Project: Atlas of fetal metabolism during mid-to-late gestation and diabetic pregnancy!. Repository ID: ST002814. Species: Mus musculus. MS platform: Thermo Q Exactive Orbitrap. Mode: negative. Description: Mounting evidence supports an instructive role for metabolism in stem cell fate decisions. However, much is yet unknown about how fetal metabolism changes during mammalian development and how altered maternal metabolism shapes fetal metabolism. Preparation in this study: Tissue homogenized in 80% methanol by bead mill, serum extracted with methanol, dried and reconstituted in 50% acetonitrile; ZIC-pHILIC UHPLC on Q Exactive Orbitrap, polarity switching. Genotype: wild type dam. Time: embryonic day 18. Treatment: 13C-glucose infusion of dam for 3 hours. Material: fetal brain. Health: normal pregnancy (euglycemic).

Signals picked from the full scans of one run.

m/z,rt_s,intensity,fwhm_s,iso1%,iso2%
168.9977,176,1.8e4,39,-,-
182.9480,176,1.7e4,54,-,-
140.9637,176,1.5e4,80,-,-
119.0696,176,1.4e4,26,-,-
255.0463,176,1.3e4,22,-,-
232.9232,176,1.2e4,49,-,-
171.9584,176,9.4e3,19,-,-
195.0494,176,8.7e3,42,-,-
133.9899,179,4.6e4,26,-,-
197.9616,179,4.3e4,23,-,-
192.0317,179,3.7e4,49,-,-
397.1704,179,2.9e4,26,-,-
166.9555,179,2.9e4,154,-,-
158.0441,179,2.7e4,42,-,-
460.1917,179,2.1e4,29,-,-
164.9846,179,2.1e4,20,-,-
152.0446,179,2.1e4,45,-,-
225.0752,179,1.6e4,39,-,-
164.0279,179,1.4e4,33,-,-
134.9712,179,1.0e4,45,-,-
227.0656,182,1.4e5,29,11,-
290.0614,182,5.7e4,26,-,-
263.0424,182,2.4e4,29,-,-
284.0872,182,2.3e4,42,-,-
167.0444,182,1.9e4,42,-,-
249.0479,182,1.8e4,23,-,-
207.0487,182,1.2e4,32,-,-
438.1523,182,1.1e4,26,-,-
392.0294,182,1.1e4,39,-,-
97.0277,182,1.0e4,33,-,-
235.9519,182,8.9e3,13,-,-
446.1753,186,1.2e5,29,20,-
252.0861,186,5.8e4,49,-,-
222.0755,186,5.8e4,49,-,-
258.9194,186,3.0e4,223,-,-
310.1140,186,2.6e4,42,-,-
220.9345,186,2.5e4,105,-,-
226.0467,186,2.3e4,32,-,-
157.0599,186,1.5e4,115,-,-
185.0550,186,1.1e4,64,-,-
239.0909,186,1.1e4,45,-,-
254.0687,186,1.1e4,32,-,-
103.0267,186,1.0e4,20,-,-
141.0175,186,8.7e3,32,-,-
163.0697,189,6.1e4,42,-,-
149.0450,189,5.4e4,39,-,-
281.0877,189,2.2e4,39,-,-
88.0023,189,1.7e4,106,-,-
473.1521,189,1.4e4,26,-,-
410.0398,189,1.2e4,74,-,-
103.0497,189,1.1e4,20,-,-
255.0873,192,3.4e4,49,-,-
111.0069,192,2.8e4,35,-,-
218.1887,192,2.2e4,23,-,-
346.0472,192,2.0e4,39,-,-
244.0983,192,1.4e4,42,-,-
139.9737,192,1.1e4,58,-,-
303.0794,192,1.1e4,17,-,-
423.1749,192,1.0e4,20,-,-
262.0658,196,7.2e4,42,14,-
322.0751,196,7.0e4,49,-,-
218.0932,196,4.2e4,52,-,-
215.0657,196,4.0e4,49,-,-
456.2326,196,3.5e4,42,-,-
241.0872,196,3.0e4,39,-,-
256.0577,196,2.9e4,42,-,-
254.0786,196,2.7e4,46,-,-
298.9118,196,2.5e4,128,-,-
182.0443,196,2.4e4,36,-,-
430.1921,196,2.4e4,42,-,-
236.0031,196,1.3e4,45,-,-
237.0534,196,1.1e4,23,-,-
470.0059,196,1.1e4,29,-,-
149.0589,196,9.6e3,20,-,-
281.0974,199,1.5e5,58,13,-
392.0664,199,1.1e5,36,14,-
132.0106,199,4.7e4,39,-,-
459.1933,199,4.1e4,36,-,-
179.0332,199,3.8e4,36,-,-
218.1349,199,3.8e4,16,-,-
400.0519,199,3.7e4,45,-,-
162.0664,199,2.2e4,68,-,-
215.1021,199,2.2e4,55,-,-
321.0788,199,2.1e4,39,-,-
219.0994,199,2.1e4,52,-,-
218.1449,199,1.9e4,39,-,-
255.0961,199,1.6e4,42,-,-
195.0315,199,1.4e4,33,-,-
278.0397,199,1.4e4,36,-,-
136.0055,199,1.3e4,19,-,-
292.0844,199,1.2e4,33,-,-
422.0342,199,1.1e4,20,-,-
87.0070,202,2.0e5,39,12,-
212.0005,202,1.0e5,19,-,-
163.0164,202,6.0e4,29,-,-
90.0171,202,5.8e4,39,-,-
451.1705,202,5.4e4,42,-,-
309.1108,202,4.5e4,55,-,-
146.0803,202,4.4e4,49,-,-
257.0762,202,3.0e4,39,-,-
276.9301,202,2.5e4,226,-,-
445.1973,202,2.0e4,36,-,-
407.1443,202,1.7e4,39,-,-
151.0107,202,1.7e4,16,-,-
392.1174,202,1.4e4,23,-,-
314.1341,202,1.4e4,42,-,-
379.1699,202,1.3e4,20,-,-
481.1751,202,1.3e4,20,-,-
242.1746,202,1.1e4,33,-,-
328.1535,202,9.5e3,42,-,-
429.1885,205,1.2e5,46,-,-
73.0278,205,1.0e5,90,-,-
188.0546,205,7.2e4,45,-,-
88.0387,205,6.9e4,58,-,-
218.1128,205,5.0e4,49,-,-
182.9372,205,4.5e4,49,-,-
182.9793,205,2.9e4,29,-,-
266.0879,205,2.6e4,35,-,-
218.1258,205,2.4e4,16,-,-
218.1159,205,2.1e4,36,-,-
218.0876,205,2.1e4,36,-,-
485.1968,205,1.6e4,13,-,-
218.0763,205,1.3e4,26,-,-
71.0482,205,1.1e4,26,-,-
208.0269,205,1.0e4,19,-,-
198.9525,208,5.1e4,233,-,-
180.0397,208,4.8e4,39,-,-
218.1385,208,4.5e4,42,-,-
243.1334,208,4.0e4,83,-,-
243.0793,208,3.3e4,54,-,-
218.1860,208,2.5e4,32,-,-
165.0540,208,2.0e4,32,-,-
207.0858,208,1.7e4,45,-,-
246.9599,208,1.6e4,103,-,-
218.1203,208,1.5e4,49,-,-
640.2753,208,1.2e4,33,-,-
221.0286,208,1.1e4,26,-,-
219.0859,208,9.7e3,19,-,-
150.0001,208,8.9e3,23,-,-
180.0319,212,1.2e5,48,-,-
256.0922,212,3.6e4,35,-,-
106.0393,212,2.4e4,58,-,-
409.1804,212,2.1e4,26,-,-
264.1589,212,1.3e4,93,-,-
148.0596,212,1.0e4,29,-,-
218.0654,215,4.7e4,49,-,-
430.0938,215,3.0e4,19,-,-
167.0148,215,3.0e4,10,-,-
394.0901,215,3.0e4,45,-,-
328.1052,215,2.1e4,55,-,-
182.9303,215,1.9e4,42,-,-
250.9768,215,1.8e4,25,-,-
133.0592,215,1.6e4,29,-,-
107.0484,215,1.3e4,90,-,-
74.9921,215,1.0e4,19,-,-
215.1271,215,9.6e3,29,-,-
408.1126,218,7.1e4,29,-,-
116.9267,218,5.6e4,22,-,-
210.9843,218,5.5e4,51,-,-
166.0384,218,5.0e4,22,-,-
407.1081,218,3.6e4,19,-,-
110.9739,218,2.7e4,19,-,-
166.0284,218,2.6e4,71,-,-
112.0385,218,2.5e4,138,-,-
184.9678,218,1.5e4,19,-,-
178.9922,218,1.2e4,26,-,-
293.9627,218,1.2e4,19,-,-
187.9981,221,1.6e5,32,-,-
377.1036,221,1.1e5,38,-,-
379.0132,221,1.1e5,29,15,-
79.9553,221,9.4e4,23,-,-
355.0232,221,6.4e4,19,-,-
165.9918,221,5.4e4,29,-,-
166.0232,221,5.3e4,29,-,-
184.9661,221,4.8e4,51,-,-
144.0647,221,3.8e4,55,-,-
203.0908,221,3.6e4,48,-,-
306.0248,221,3.0e4,22,-,-
355.0593,221,2.9e4,29,-,-
378.0089,221,2.4e4,22,-,-
170.0188,221,2.3e4,29,-,-
161.0802,221,2.2e4,41,-,-
72.9914,221,2.2e4,45,-,-
371.0324,221,2.1e4,42,-,-
174.0542,221,2.0e4,25,-,-
422.0715,221,1.9e4,38,-,-
249.9987,221,1.7e4,22,-,-
461.9651,221,1.5e4,19,-,-
344.1444,221,1.5e4,48,-,-
589.0954,221,1.4e4,16,-,-
244.1286,221,1.2e4,36,-,-
382.2043,221,1.1e4,29,-,-
226.9522,221,9.4e3,29,-,-
190.0162,225,1.1e5,41,-,-
147.0644,225,4.2e4,42,-,-
227.9906,225,4.1e4,35,-,-
190.0054,225,3.9e4,61,-,-
185.0119,225,3.5e4,32,-,-
100.0022,225,2.6e4,32,-,-
327.0831,225,2.4e4,48,-,-
333.0413,225,1.9e4,16,-,-
122.0229,225,1.7e4,115,-,-
383.1109,225,1.5e4,13,-,-
166.0089,228,6.9e4,35,-,-
105.0450,228,3.9e4,32,-,-
99.0068,228,3.1e4,16,-,-
251.0770,228,2.7e4,35,-,-
184.9512,228,2.5e4,112,-,-
379.1700,228,2.4e4,29,-,-
132.0558,228,2.3e4,45,-,-
184.9867,228,2.2e4,186,-,-
165.9870,228,2.2e4,22,-,-
370.9530,228,2.0e4,42,-,-
169.0601,228,1.9e4,48,-,-
181.0251,228,1.9e4,54,-,-
377.0411,228,1.5e4,16,-,-
225.0862,228,1.4e4,80,-,-
443.9544,228,1.4e4,25,-,-
181.0357,228,1.3e4,19,-,-
339.9810,231,1.1e5,25,-,-
166.0103,231,6.1e4,25,-,-
166.0396,231,5.5e4,19,-,-
400.0895,231,5.4e4,64,-,-
400.1589,231,5.3e4,22,-,-
340.0321,231,2.1e4,42,-,-
185.0260,231,1.6e4,29,-,-
250.9940,231,1.4e4,22,-,-
203.9722,231,1.2e4,19,-,-
79.9553,234,8.5e4,45,-,-
164.0562,234,7.3e4,32,-,-
392.1361,234,5.4e4,35,-,-
167.0156,234,4.3e4,22,-,-
74.0229,234,2.9e4,35,-,-
166.0459,234,2.5e4,35,-,-
118.0208,234,2.0e4,74,-,-
301.0707,234,1.5e4,22,-,-
92.0415,237,1.2e5,19,-,-
178.0161,237,1.1e5,35,-,-
216.0860,237,1.0e5,45,-,-
193.0803,237,8.7e4,48,-,-
350.1071,237,7.7e4,45,21,-
411.1066,237,5.1e4,38,-,-
338.0350,237,5.0e4,32,-,-
166.0240,237,4.6e4,35,-,-
166.0449,237,3.2e4,74,-,-
164.0641,237,3.1e4,13,-,-
250.0738,237,3.1e4,38,-,-
164.0455,237,2.9e4,19,-,-
202.0704,237,2.8e4,48,-,-
139.0494,237,2.8e4,32,-,-
370.0555,237,2.6e4,19,-,-
351.1306,237,2.4e4,16,-,-
164.1253,237,2.1e4,19,-,-
355.0134,237,2.1e4,12,-,-
89.0409,237,2.0e4,121,-,-
103.0131,237,1.9e4,106,-,-
166.0045,237,1.6e4,35,-,-
199.0369,237,1.6e4,29,-,-
147.0433,240,9.5e4,22,-,-
135.0433,240,8.9e4,42,-,-
163.0382,240,6.1e4,35,-,-
203.0308,240,5.9e4,32,-,-
462.1702,240,5.7e4,32,-,-
150.0211,240,4.7e4,25,-,-
165.9590,240,3.5e4,35,-,-
269.1016,240,2.9e4,54,-,-
236.1721,240,2.3e4,267,-,-
165.0671,240,2.2e4,13,-,-
235.0807,240,2.2e4,38,-,-
119.0483,240,1.7e4,19,-,-
425.1178,244,1.9e5,26,20,-
89.0152,244,1.6e5,26,-,-
92.0559,244,1.2e5,26,-,-
296.0981,244,1.0e5,35,-,-
92.0387,244,9.2e4,26,-,-
188.0502,244,6.7e4,22,-,-
90.0485,244,5.6e4,26,-,-
279.0663,244,5.1e4,26,-,-
92.0573,244,4.0e4,22,-,-
91.0522,244,4.0e4,26,-,-
165.9947,244,3.6e4,38,-,-
305.0348,244,3.5e4,26,-,-
166.0296,244,3.1e4,61,-,-
248.0525,244,2.9e4,26,-,-
224.0813,244,2.4e4,296,-,-
114.9563,244,2.0e4,204,-,-
177.0904,244,1.2e4,93,-,-
193.0603,247,1.3e5,26,-,-
404.1286,247,1.1e5,26,18,-
454.1475,247,6.3e4,35,-,-
412.1016,247,5.9e4,22,-,-
93.0336,247,5.7e4,19,-,-
270.9740,247,4.8e4,32,-,-
115.0188,247,4.2e4,29,-,-
93.0369,247,3.8e4,23,-,-
99.0065,247,3.4e4,16,-,-
201.0558,247,3.2e4,22,-,-
301.1387,247,2.9e4,58,-,-
133.0295,247,2.9e4,26,-,-
341.0777,247,2.6e4,29,-,-
476.1289,247,2.4e4,29,-,-
165.0208,247,1.6e4,22,-,-
178.0704,247,1.4e4,116,-,-
221.0105,250,1.4e5,16,-,-
89.0107,250,1.3e5,32,-,-
224.0207,250,1.1e5,19,-,-
433.0709,250,1.1e5,32,-,-
288.9844,250,9.6e4,32,-,-
265.0427,250,9.6e4,29,-,-
90.0350,250,9.1e4,26,-,-
328.0434,250,8.0e4,38,-,-
174.0389,250,5.4e4,39,-,-
320.0901,250,4.7e4,35,-,-
222.0140,250,4.4e4,19,-,-
410.1544,250,3.6e4,23,-,-
327.0425,250,3.0e4,22,-,-
333.0919,250,3.0e4,19,-,-
233.0821,250,2.5e4,26,-,-
261.1481,250,2.3e4,277,-,-
209.0889,250,2.0e4,19,-,-
100.0386,250,1.9e4,103,-,-
160.0233,250,1.6e4,152,-,-
92.0431,253,1.7e5,13,-,-
89.0005,253,1.5e5,45,-,-
223.0376,253,1.0e5,32,-,-
103.9184,253,9.0e4,16,-,-
106.9418,253,7.9e4,26,-,-
278.0688,253,3.5e4,45,-,-
92.0449,253,3.0e4,32,-,-
291.9944,253,2.6e4,22,-,-
71.0122,257,1.2e5,77,-,-
481.1911,257,5.9e4,32,-,-
192.0651,257,4.2e4,29,-,-
93.0450,257,3.6e4,26,-,-
267.0584,257,3.2e4,29,-,-
110.0342,257,2.9e4,51,-,-
287.9883,257,2.7e4,29,-,-
188.0594,257,2.4e4,19,-,-
286.0663,257,2.4e4,29,-,-
192.9963,257,2.2e4,29,-,-
415.1812,257,1.8e4,19,-,-
191.0614,257,1.6e4,22,-,-
94.9903,257,1.3e4,103,-,-
279.0373,260,1.1e5,35,-,-
94.0484,260,1.1e5,32,-,-
413.1654,260,9.7e4,29,18,-
435.0868,260,7.4e4,35,-,-
111.0069,260,4.4e4,67,-,-
174.0754,260,3.5e4,61,-,-
242.1018,260,3.3e4,181,-,-
281.0343,260,3.3e4,32,-,-
324.0729,260,3.1e4,26,-,-
197.0038,260,2.9e4,23,-,-
379.0984,260,2.6e4,16,-,-
434.0738,260,2.3e4,26,-,-
361.1484,260,2.3e4,95,-,-
362.1183,260,2.1e4,26,-,-
264.1590,260,1.3e4,35,-,-
193.1062,260,1.2e4,38,-,-
181.0158,263,1.5e5,26,-,-
374.1546,263,1.1e5,16,22,-
157.0113,263,9.2e4,32,-,-
89.0347,263,9.1e4,26,-,-
217.0337,263,8.6e4,32,-,-
346.1169,263,4.9e4,29,-,-
339.0482,263,4.5e4,13,-,-
298.0221,263,4.5e4,25,-,-
130.0799,263,4.0e4,19,-,-
451.1441,263,3.8e4,16,-,-
145.0123,263,3.6e4,48,-,-
205.0892,263,2.6e4,41,-,-
398.0851,263,2.6e4,16,-,-
149.0540,263,2.5e4,64,-,-
305.1349,263,1.7e4,22,-,-
157.0600,263,1.6e4,108,-,-
173.1166,263,1.1e4,35,-,-
372.1027,266,1.5e5,19,23,-
169.0158,266,1.4e5,26,-,-
226.0816,266,9.9e4,32,-,-
130.0689,266,6.7e4,22,-,-
182.9351,266,6.3e4,112,-,-
231.0971,266,3.7e4,35,-,-
324.1643,266,3.4e4,19,-,-
131.0825,266,2.8e4,35,-,-
304.0507,266,2.7e4,19,-,-
173.9823,266,2.6e4,25,-,-
418.1629,266,2.5e4,22,-,-
159.0757,266,2.5e4,26,-,-
265.1178,266,2.2e4,29,-,-
229.0580,266,2.1e4,19,-,-
343.0612,266,2.1e4,61,-,-
142.0854,266,2.0e4,54,-,-
260.1277,266,1.8e4,172,-,-
239.0383,266,1.7e4,23,-,-
96.9831,266,1.6e4,149,-,-
164.0335,266,1.6e4,16,-,-
230.9846,266,1.4e4,26,-,-
253.2158,266,1.4e4,89,-,-
236.0582,266,1.4e4,29,-,-
146.0590,266,1.2e4,25,-,-
